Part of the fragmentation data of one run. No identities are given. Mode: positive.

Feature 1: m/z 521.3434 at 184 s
124.9957 19
183.9751 737
184.9681 183
283.0157 14
503.2775 999
504.9152 13

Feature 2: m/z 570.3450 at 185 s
184.0517 399
184.9802 212
186.0504 67
259.0868 12
284.0890 12
339.2854 15
371.3360 19
385.1696 26
428.9518 11
465.1184 27
483.1720 13
550.4593 38
552.2710 999
553.2091 400

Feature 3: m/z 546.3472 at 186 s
184.0016 426
184.9916 177
186.0909 88
511.1301 15
526.3906 22
528.3129 999
529.2684 438

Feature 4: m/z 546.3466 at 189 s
183.9814 343
185.0258 126
186.0113 74
526.3151 56
528.3056 999
529.2126 366

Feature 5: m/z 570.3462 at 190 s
183.9641 298
185.0454 95
186.0889 52
550.3580 51
552.2623 999
553.2221 235

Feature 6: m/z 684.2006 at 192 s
175.8586 15
206.9620 21
267.1420 15
270.8578 22
280.9044 36
341.0056 281
345.0502 24
355.1007 244
358.3519 31
359.1349 17
369.0422 43
428.9604 999
503.2231 28
581.1742 30
623.7836 21
637.7623 25
648.2087 42
663.4001 23
665.3198 22
666.4381 60

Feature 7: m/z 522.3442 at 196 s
183.9662 229
185.0689 113
186.0438 79
502.3360 22
503.2518 15
504.2867 999

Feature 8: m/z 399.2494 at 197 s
142.9395 16
198.9530 238
225.0429 11
296.2487 586
299.0606 999
341.2369 19
381.2608 12

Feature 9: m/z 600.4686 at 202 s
177.1803 57
221.1744 12
257.2269 28
265.1643 13
301.2824 18
318.1339 11
397.2506 27
415.2435 636
495.3773 16
540.0538 10
541.2318 35
542.2213 350
564.0977 20
565.0837 32
581.6320 13
583.1602 999

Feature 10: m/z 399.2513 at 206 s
101.0958 10
143.0461 11
198.9702 210
225.0043 10
243.1240 11
296.2287 253
299.0502 999
341.1245 13
381.3088 22

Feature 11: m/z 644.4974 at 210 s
177.0916 18
204.2313 18
221.0895 18
264.9557 13
309.1098 41
327.1713 33
344.9669 35
353.0865 27
371.2091 57
388.1888 17
443.1469 11
459.1642 999
514.9667 10
524.2334 11
584.4222 11
585.1699 27
606.4913 10
609.2271 10
626.3817 107
627.2367 974

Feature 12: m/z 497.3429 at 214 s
124.9265 19
183.9982 764
184.9935 223
452.2992 29
478.4669 11
479.2927 999

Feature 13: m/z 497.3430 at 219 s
124.9917 11
183.9688 498
185.0010 144
452.2118 21
479.3134 999

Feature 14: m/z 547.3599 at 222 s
183.9674 410
184.9448 89
529.2953 999
530.2388 249

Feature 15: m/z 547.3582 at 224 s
183.9988 338
184.9821 71
528.7209 14
529.3536 999
530.3406 238

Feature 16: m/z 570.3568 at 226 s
184.0039 378
185.0807 25
186.0462 14
371.2281 22
509.2047 19
552.2790 999
553.1625 259

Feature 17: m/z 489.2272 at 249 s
118.9604 330
137.0685 51
143.0456 63
144.9600 23
157.0931 73
173.0013 51
185.1045 89
191.0902 31
197.1404 33
202.9920 87
207.1345 117
209.0652 284
215.0965 38
225.0923 30
228.9988 271
230.9966 34
233.0574 98
247.0643 188
263.1219 62
265.1301 219
281.2342 35
293.1042 659
367.2236 28
369.0329 519
383.0839 999
400.9580 179
471.1522 123
472.1971 63

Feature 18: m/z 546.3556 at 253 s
183.9738 451
528.3105 999
529.1932 211

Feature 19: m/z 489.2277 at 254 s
118.9941 351
136.9888 87
143.0916 38
157.1200 111
163.0616 41
167.1454 70
185.0925 87
197.1342 39
203.0341 36
207.1154 168
209.0290 206
229.0371 320
230.9186 42
233.0928 119
247.0494 206
263.1023 62
264.9855 256
281.1416 89
292.9464 674
369.0090 525
382.4360 83
383.0625 999
400.9160 450
415.2029 78
426.6591 39
470.3387 52
471.1250 245
472.2041 96

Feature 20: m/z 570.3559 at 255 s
183.9566 327
339.2376 32
371.2837 46
385.0222 15
465.3668 17
511.3498 15
535.0305 10
551.5984 15
552.3009 999
553.2458 464

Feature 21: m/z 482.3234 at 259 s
310.3211 11
341.2601 816
421.2433 50
422.9003 13
436.2590 16
464.1697 999
465.1782 376

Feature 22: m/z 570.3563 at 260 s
177.0464 12
183.9827 261
265.1503 12
339.3163 39
371.2644 51
385.1568 10
511.3882 12
552.3019 999
553.2427 647

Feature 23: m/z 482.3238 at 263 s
341.2674 572
421.1935 34
464.1677 999
465.2091 315

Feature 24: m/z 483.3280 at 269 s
341.3162 34
342.2714 458
366.9679 11
422.1680 48
424.8844 19
465.1551 999
466.1699 315

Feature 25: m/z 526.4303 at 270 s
167.9872 26
184.0724 13
314.9442 10
327.2469 60
341.3077 23
465.1972 868
481.3220 15
508.6029 237
509.2558 999

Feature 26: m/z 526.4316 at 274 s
167.9508 12
184.0707 17
315.0054 12
327.1572 56
465.2003 419
481.3170 18
508.2831 137
509.2137 999

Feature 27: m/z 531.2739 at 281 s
133.0828 439
157.0368 87
171.0872 27
199.0138 90
220.2251 33
235.1527 999
237.1697 137
243.0819 284
247.1638 35
253.0400 34
261.0734 161
277.0668 32
279.0681 115
295.0377 44
307.0694 695
360.3727 27
397.1334 206
411.2033 799
447.0508 21
463.1376 55
470.2896 51
473.2896 41
485.2018 39
486.1831 66
486.7214 26
488.3187 37
513.2297 126
514.0284 42

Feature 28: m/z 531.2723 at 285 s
132.9352 510
151.0833 61
157.1104 98
159.0991 30
187.1349 83
199.1810 67
205.0792 41
217.1166 49
220.0429 57
235.0969 999
237.1335 146
243.1146 286
261.1709 156
277.2235 29
279.0750 102
307.0827 478
397.1083 449
411.1201 744
463.2455 35
470.3205 20
470.8299 32
471.3367 31
473.0355 37
485.1667 93
486.3060 41
489.4487 21
513.2531 145
522.5082 55

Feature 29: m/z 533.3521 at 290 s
132.9091 22
136.0000 23
142.9091 21
151.0454 60
174.1818 29
213.0419 45
235.2727 22
236.2352 56
237.1818 29
244.0143 74
253.1719 134
259.0495 45
320.3670 457
359.1346 49
375.3636 22
382.4071 43
398.1293 57
412.1818 23
429.1818 21
465.0467 42
466.2318 85
473.2387 127
474.4297 185
474.9940 151
483.3246 65
490.4546 22
515.3501 161
516.1985 999

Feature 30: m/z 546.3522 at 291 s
147.0444 13
184.0877 49
487.2366 999
490.3199 12
502.5859 15
528.2313 231
529.2574 101

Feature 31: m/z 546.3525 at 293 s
184.0748 59
262.2799 18
308.3748 20
487.2222 999
528.3264 195
529.3777 107

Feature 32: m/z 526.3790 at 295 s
183.9773 155
185.0296 61
186.1269 34
327.1490 33
341.3863 34
465.3039 57
483.1862 13
506.4851 25
507.2334 16
508.3050 999
509.2241 626

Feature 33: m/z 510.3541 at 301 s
132.8953 22
170.0449 49
177.1750 14
181.0059 13
184.1259 168
283.1443 56
327.1444 25
328.2538 13
341.4042 22
369.3334 25
374.1371 25
443.0665 15
449.3556 27
450.8172 20
451.3578 12
452.2644 13
465.3141 149
491.7056 45
492.3033 999
493.3528 132

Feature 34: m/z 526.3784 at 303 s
168.0463 14
183.9736 251
185.0858 89
186.1204 71
327.2238 18
341.2234 14
465.2528 129
479.9748 11
506.4128 30
508.2809 999
509.1154 445

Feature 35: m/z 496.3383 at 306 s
183.9906 271
283.2140 20
341.3538 111
436.7947 21
451.2191 39
460.7865 15
478.2697 999
479.3312 231

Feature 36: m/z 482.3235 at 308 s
341.2657 536
419.3871 11
421.3063 30
422.8165 11
424.0530 28
464.1494 999
465.3082 216

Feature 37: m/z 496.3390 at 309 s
183.9861 280
283.2051 21
341.2194 160
391.9070 15
436.9995 11
451.3030 36
461.0335 32
478.2521 999
479.2116 322

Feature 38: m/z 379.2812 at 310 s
148.9555 70
177.0066 166
195.0125 156
196.0455 66
209.0428 86
253.0425 72
267.1370 62
275.0141 239
287.1424 70
295.1352 61
301.1853 188
303.0337 79
309.2751 128
310.8606 92
313.2292 77
315.3102 71
319.1271 549
320.1126 213
323.1174 289
327.2370 71
329.2261 247
333.1021 184
335.4110 69
336.9492 74
338.1307 92
343.2866 131
361.1491 999
362.3432 185

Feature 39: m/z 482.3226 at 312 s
202.1404 17
341.2264 576
378.1926 25
384.3631 11
421.1659 48
422.8947 19
424.1674 25
426.3238 17
464.1510 999
465.2297 328

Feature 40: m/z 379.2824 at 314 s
97.1269 55
104.9091 25
137.0464 42
153.1411 54
165.8629 54
194.9878 48
208.9969 103
210.8182 24
239.1818 26
261.0568 59
275.1406 199
281.0338 118
285.3175 63
295.0909 22
296.6800 59
300.2727 22
319.2412 358
320.2557 255
321.1433 103
322.9883 106
332.9951 71
334.0909 23
335.8182 23
338.0469 154
343.2309 45
351.3214 68
361.1552 999
362.4482 164

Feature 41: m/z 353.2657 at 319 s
95.0781 165
109.1350 74
110.8621 67
120.9513 99
137.1366 53
151.0505 69
181.0453 155
187.2236 79
205.0668 228
215.0432 56
216.8362 325
226.2305 87
247.1704 139
253.1350 58
265.1056 230
267.2233 57
279.1709 114
285.0475 109
287.3232 58
293.0909 37
297.1061 174
303.3479 188
309.1064 184
310.2221 66
312.0709 730
316.9524 116
335.2879 999
336.3009 544

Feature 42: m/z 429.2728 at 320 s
114.8641 116
131.8932 128
155.8874 92
172.8960 953
188.8723 13
190.9945 10
270.2603 10
309.3064 40
310.3283 32
312.3335 15
322.3653 17
340.3488 24
340.9505 999
357.9914 10
358.7845 59
369.2305 25
371.2015 251
411.0761 38

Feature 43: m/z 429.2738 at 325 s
114.9076 113
131.8748 122
155.9115 136
172.9435 999
185.1531 11
309.3604 28
310.2770 18
311.3546 25
340.9594 826
369.3304 16
371.1487 259
410.7091 23
411.5060 31

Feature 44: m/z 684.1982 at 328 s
220.9664 75
281.0487 16
301.3167 19
311.3196 19
335.9459 15
340.9203 210
355.0630 228
370.3260 16
429.0297 999
543.4567 42
594.3222 21
597.6790 22
601.3211 21
612.4008 16
622.6254 30
624.1801 32
626.3166 12
639.4075 31
640.2277 21
650.3205 15
651.0378 15
665.8130 62
666.5070 218
667.2719 55
674.9572 21

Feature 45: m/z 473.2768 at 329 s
165.9595 32
183.8609 18
187.9520 24
227.2296 19
237.0909 10
254.2722 34
329.2793 29
361.2296 247
367.4048 18
381.4546 11
405.2727 12
415.1692 41
415.9560 19
417.1461 999
426.9924 36
436.0061 41
437.2274 21
455.2595 159
456.4520 37

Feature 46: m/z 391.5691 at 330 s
112.9623 63
133.0076 230
149.0037 999
151.1818 33
167.0095 259
195.1640 714
220.8535 75
240.9192 122
261.0686 198
264.0000 30
279.0250 269
289.0909 33
294.3630 224
296.8718 85
305.7735 83
306.8182 36
322.9480 188
324.0416 62
327.1826 96
332.2686 121
334.2343 61
345.0737 90
347.0000 34
347.9565 74
363.4046 57
373.3049 409
374.4546 32
382.9091 29

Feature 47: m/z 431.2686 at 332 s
116.9245 145
133.8505 89
158.0058 84
173.0506 50
174.0536 36
174.9325 999
244.0712 21
301.1782 34
303.9551 17
311.2442 373
312.3161 124
324.3270 53
325.4012 43
340.9691 36
342.0101 86
342.9637 480
360.7836 23
363.1769 12
371.2554 27
373.1393 368
403.3846 18
413.3454 55

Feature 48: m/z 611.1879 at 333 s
184.0553 97
221.0466 23
267.0872 49
267.9656 52
269.2256 28
271.0883 31
281.0575 40
354.9942 614
355.9308 999
359.3201 28
371.7957 27
384.2158 44
425.3144 94
475.0570 21
493.3201 27
526.4430 37
534.1357 20
543.0193 106
553.1791 25
564.6373 28
565.4039 22
575.1750 72
578.0765 107
592.2178 104
592.7927 93
593.3731 169
594.5529 71
602.5497 53

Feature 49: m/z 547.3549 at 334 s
184.0859 37
197.9091 11
308.9901 52
354.8756 28
423.5051 20
447.2727 11
462.1424 22
478.6833 29
479.2181 135
487.4071 28
488.2073 999
489.1151 95
490.8758 25
494.0368 31
500.7726 40
502.7810 22
528.8652 21
529.4741 89
530.2055 129

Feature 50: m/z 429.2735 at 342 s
114.8454 108
131.9153 109
155.9868 105
172.9412 999
309.2938 44
310.3265 12
340.9633 623
358.7224 47
369.2797 16
371.1983 234
411.1028 11

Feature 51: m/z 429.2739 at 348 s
114.8500 119
131.9591 105
156.0161 131
172.9636 999
301.1850 14
309.2583 36
339.1912 11
341.0108 712
358.7591 46
371.1891 224
411.1958 36

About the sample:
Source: Mus musculus
Instrument: LTQ-FT Thermo Scientific
Preparation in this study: Lipid droplets isolated from mouse liver, lipids extracted, diluted 1:50 for TG and 1:3 for phospholipids; reverse-phase C18 UHPLC (Hypersil GOLD) with positive ESI on LTQ-FT Ultra.
Treatment: fed high-fat diet
Method: TG positive mode LC-MS, LTQ ion trap
Material: hepatocyte lipid droplets
Genotype: wild type
Study: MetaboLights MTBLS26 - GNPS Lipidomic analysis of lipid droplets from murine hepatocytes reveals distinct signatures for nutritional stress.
